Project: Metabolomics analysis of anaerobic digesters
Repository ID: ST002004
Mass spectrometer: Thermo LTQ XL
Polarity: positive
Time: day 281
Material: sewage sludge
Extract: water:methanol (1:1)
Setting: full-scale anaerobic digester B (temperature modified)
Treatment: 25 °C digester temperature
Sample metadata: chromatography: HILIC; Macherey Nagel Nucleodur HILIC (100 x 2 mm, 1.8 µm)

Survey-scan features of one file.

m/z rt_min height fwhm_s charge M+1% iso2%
166.016 10.56 6.9e4 14 - - -
693.086 10.56 4.5e4 13 - - -
106.996 10.56 4.3e4 8 - - -
239.113 10.56 4.0e4 10 - - -
194.537 10.56 1.9e4 27 - - -
611.081 10.58 8.5e4 15 - - -
186.981 10.58 2.9e4 16 - - -
680.017 10.58 2.5e4 30 - - -
241.110 10.58 2.5e4 14 - - -
341.028 10.58 2.2e4 13 - - -
477.204 10.58 1.9e4 9 - - -
263.084 10.59 1.1e5 11 - - -
285.065 10.59 6.0e4 12 - - -
448.079 10.59 3.9e4 16 - - -
508.990 10.59 1.7e4 5 - - -
268.992 10.61 1.4e5 17 - - -
239.111 10.61 6.4e4 12 - - -
261.093 10.61 5.4e4 15 - - -
269.012 10.61 4.9e4 11 - - -
239.101 10.61 4.8e4 5 - - -
64.023 10.61 1.4e4 7 - - -
268.987 10.62 4.6e4 11 - - -
106.971 10.62 1.5e4 6 - - -
353.005 10.64 3.6e4 19 - - -
350.993 10.64 3.4e4 6 - - -
66.148 10.65 2.6e4 51 - - -
568.176 10.66 4.2e4 7 - - -
262.982 10.66 3.6e4 5 - - -
61.310 10.66 2.6e4 48 - - -
679.015 10.68 1.4e5 20 - - -
761.019 10.68 5.4e4 19 - - -
104.980 10.68 2.8e4 32 - - -
105.016 10.68 2.3e4 12 - - -
172.979 10.68 1.6e4 6 - - -
254.983 10.69 2.9e4 22 - - -
597.009 10.71 3.0e5 23 1 18 -
268.986 10.71 6.2e4 18 - - -
331.081 10.72 5.6e4 19 - - -
187.010 10.72 4.2e4 18 - - -
448.978 10.72 3.9e4 24 - - -
187.011 10.72 3.3e4 4 - - -
187.004 10.74 1.0e5 18 - - -
186.986 10.74 9.6e4 6 - - -
186.988 10.74 8.8e4 28 - - -
269.012 10.74 6.2e4 14 - - -
164.128 10.74 4.0e4 8 - - -
186.976 10.74 3.8e4 28 - - -
186.968 10.74 2.8e4 7 - - -
104.968 10.74 2.4e4 37 - - -
105.012 10.74 2.0e4 14 - - -
188.999 10.75 8.5e4 33 - - -
268.983 10.75 6.9e4 11 - - -
104.981 10.75 4.7e4 10 - - -
598.018 10.75 4.3e4 11 - - -
186.972 10.75 2.8e4 14 - - -
432.978 10.75 1.7e4 14 - - -
271.002 10.77 8.6e4 27 - - -
187.006 10.77 5.7e4 5 - - -
104.977 10.77 5.2e4 12 - - -
186.984 10.77 4.9e4 19 - - -
268.988 10.77 4.0e4 23 - - -
269.018 10.77 3.3e4 12 - - -
286.970 10.77 1.6e4 12 - - -
186.998 10.78 3.7e5 4 - - -
244.954 10.78 1.0e5 59 - - -
351.010 10.78 5.8e4 12 - - -
435.009 10.78 3.1e4 16 - - -
123.092 10.78 1.2e4 6 - - -
186.991 10.79 1.9e5 15 - - -
269.004 10.79 1.3e5 29 - - -
331.081 10.79 7.0e4 30 - - -
326.069 10.79 3.6e4 7 - - -
350.992 10.79 3.4e4 17 - - -
406.073 10.79 2.9e4 18 - - -
186.999 10.81 1.8e5 16 - - -
269.006 10.81 1.0e5 20 - - -
187.007 10.81 3.4e4 14 - - -
62.981 10.81 2.2e4 24 - - -
104.976 10.82 9.3e4 14 - - -
269.010 10.82 5.8e4 14 - - -
268.977 10.82 4.1e4 16 - - -
186.978 10.82 3.1e4 16 - - -
90.976 10.82 1.9e4 7 - - -
104.743 10.82 1.5e4 6 - - -
268.978 10.84 3.8e4 21 - - -
187.032 10.84 3.4e4 12 - - -
105.016 10.84 2.5e4 13 - - -
292.959 10.85 3.7e4 26 - - -
325.073 10.87 3.7e4 20 - - -
186.976 10.87 3.7e4 25 - - -
186.974 10.87 3.3e4 23 - - -
187.011 10.87 2.8e4 17 - - -
574.935 10.87 2.3e4 12 - - -
187.002 10.88 9.2e4 14 - - -
187.032 10.88 3.6e4 16 - - -
269.014 10.88 3.5e4 17 - - -
408.960 10.88 3.2e4 27 - - -
584.984 10.88 2.4e4 12 - - -
59.060 10.90 1.9e5 16 - - -
246.923 10.90 1.3e5 14 - - -
134.117 10.90 6.0e4 14 - - -
492.933 10.90 3.7e4 10 - - -
585.974 10.90 2.5e4 3 - - -
62.060 10.90 2.4e4 6 - - -
328.927 10.91 9.7e4 12 - - -
347.032 10.91 3.4e4 11 - - -
371.079 10.91 1.9e4 6 - - -
142.938 10.92 1.8e5 14 - - -
105.007 10.92 9.2e4 9 - - -
410.930 10.92 4.8e4 10 - - -
186.958 10.92 4.1e4 22 - - -
99.360 10.92 1.5e4 9 - - -
268.992 10.94 7.0e4 18 - - -
508.990 10.94 2.2e4 12 - - -
287.116 10.95 6.4e4 23 - - -
326.957 10.95 4.5e4 8 - - -
274.105 10.95 3.8e4 10 - - -
490.963 10.95 2.5e4 36 - - -
453.082 10.95 2.0e4 9 - - -
268.935 10.95 2.0e4 20 - - -
330.060 10.95 1.9e4 4 - - -
178.125 10.95 1.5e4 15 - - -
258.131 10.97 3.4e5 9 - - -
62.060 10.97 5.7e4 5 - - -
594.204 10.97 3.5e4 16 - - -
452.635 10.97 3.0e4 7 2 67 -
173.788 10.97 1.3e4 10 - - -
80.948 10.98 1.2e5 20 - - -
105.004 10.98 3.1e4 17 - - -
121.974 10.98 1.9e4 14 - - -
105.242 11.01 1.3e4 6 - - -
292.959 11.03 4.8e4 23 - - -
308.088 11.04 2.7e4 17 - - -
198.185 11.04 1.9e4 13 - - -
187.005 11.06 2.7e4 6 - - -
186.999 11.07 9.7e4 19 - - -
226.988 11.07 5.3e4 54 - - -
576.086 11.07 5.0e4 48 - - -
268.103 11.07 1.2e4 6 - - -
65.012 11.08 2.4e4 10 - - -
495.087 11.08 1.7e4 11 - - -
105.007 11.10 6.4e4 3 - - -
62.981 11.10 2.8e4 24 - - -
93.809 11.10 2.0e4 24 - - -
432.980 11.10 1.6e4 9 - - -
330.061 11.10 1.6e4 3 - - -
80.948 11.11 1.1e5 5 - - -
344.984 11.11 8.6e4 67 - - -
246.951 11.11 3.8e4 6 - - -
308.089 11.11 3.3e4 28 - - -
447.076 11.11 2.7e4 11 - - -
414.077 11.11 2.5e4 21 - - -
121.974 11.11 2.2e4 17 - - -
364.092 11.11 1.4e4 5 - - -
452.636 11.13 5.0e4 11 - - -
451.150 11.13 4.1e4 4 - - -
105.006 11.13 3.9e4 6 - - -
597.172 11.13 3.6e4 17 - - -
187.003 11.13 3.5e4 19 - - -
658.090 11.13 3.3e4 15 - - -
413.085 11.13 2.8e4 14 - - -
81.988 11.13 1.8e4 8 - - -
311.095 11.13 1.6e4 26 - - -
594.205 11.14 4.7e4 18 - - -
165.113 11.14 3.1e4 6 - - -
173.788 11.14 1.6e4 18 - - -
369.014 11.14 1.5e4 7 - - -
463.625 11.16 3.3e4 35 - - -
390.099 11.17 2.3e5 79 - - -
332.074 11.17 4.7e4 27 - - -
426.988 11.17 3.2e4 24 - - -
615.184 11.17 3.2e4 17 - - -
198.185 11.17 2.1e4 7 - - -
494.083 11.19 1.3e5 39 - - -
287.116 11.19 1.0e5 14 - - -
450.648 11.19 7.4e4 28 - - -
162.950 11.19 6.0e4 21 - - -
530.980 11.19 2.8e4 39 - - -
120.101 11.19 2.0e4 11 - - -
188.999 11.20 3.9e4 14 - - -
186.977 11.20 1.8e4 9 - - -
165.112 11.22 2.0e4 8 - - -
262.091 11.22 1.4e4 8 - - -
186.970 11.22 1.1e4 8 - - -
128.953 11.23 4.3e4 48 - - -
508.990 11.23 2.6e4 15 - - -
107.967 11.23 1.7e4 7 - - -
412.081 11.24 2.5e5 66 1 8 -
80.948 11.24 1.2e5 8 - - -
186.991 11.24 1.1e5 6 - - -
82.026 11.24 8.5e4 17 - - -
495.086 11.24 2.2e4 10 - - -
326.065 11.24 1.7e4 11 - - -
586.181 11.24 1.3e4 7 - - -
308.102 11.26 6.6e4 4 - - -
106.971 11.26 2.9e4 18 - - -
451.647 11.26 2.2e4 35 - - -
218.033 11.26 1.1e4 7 - - -
82.945 11.29 3.7e4 50 - - -
105.007 11.29 2.9e4 16 - - -
